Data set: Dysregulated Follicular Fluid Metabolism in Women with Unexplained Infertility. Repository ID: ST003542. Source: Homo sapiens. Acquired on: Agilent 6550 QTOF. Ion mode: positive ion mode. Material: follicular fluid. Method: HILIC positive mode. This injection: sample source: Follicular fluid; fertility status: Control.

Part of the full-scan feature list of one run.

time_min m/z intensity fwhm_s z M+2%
9.83 201.0416 1.8e3 23 - -
9.83 347.0937 1.4e3 40 - -
9.83 404.1015 1.4e3 39 - -
9.83 397.1117 1.2e3 43 - -
9.83 406.1070 1.1e3 35 - -
9.92 176.0916 4.6e3 122 - -
9.92 391.2802 3.2e3 100 - -
9.92 193.0096 2.6e3 87 - -
9.92 152.0523 2.3e3 60 - -
9.92 194.0817 1.6e3 56 - -
9.92 308.7592 1.5e3 63 - -
9.92 185.0617 1.3e3 52 - -
9.92 366.7177 1.2e3 16 - -
9.97 309.1437 9.9e3 35 - -
9.97 219.0855 9.1e3 67 - -
9.97 360.0942 7.0e3 63 - -
9.97 266.1182 4.8e3 21 - -
9.97 187.1050 2.9e3 36 - -
9.97 277.1118 2.7e3 39 - -
9.97 324.1559 2.0e3 36 - -
9.97 248.1096 1.6e3 88 - -
9.97 216.8689 1.6e3 130 - -
9.97 339.3416 1.2e3 47 - -
10.04 214.0914 5.2e3 100 - -
10.04 294.1501 3.3e3 151 - -
10.04 341.3015 1.4e3 43 - -
10.04 337.0549 1.4e3 39 - -
10.10 131.0517 7.4e3 87 - -
10.10 379.1014 3.0e3 63 - -
10.10 245.0921 2.5e3 67 - -
10.10 143.0619 2.3e3 126 - -
10.10 124.0378 2.1e3 107 - -
10.10 365.1037 1.8e3 59 - -
10.10 341.9951 1.8e3 28 - -
10.10 488.3890 1.5e3 63 - -
10.10 355.2812 1.4e3 52 - -
10.10 144.0464 1.0e3 62 - -
10.18 193.0514 6.6e3 105 - -
10.18 115.0195 4.9e3 60 - -
10.18 192.0735 4.5e3 125 - -
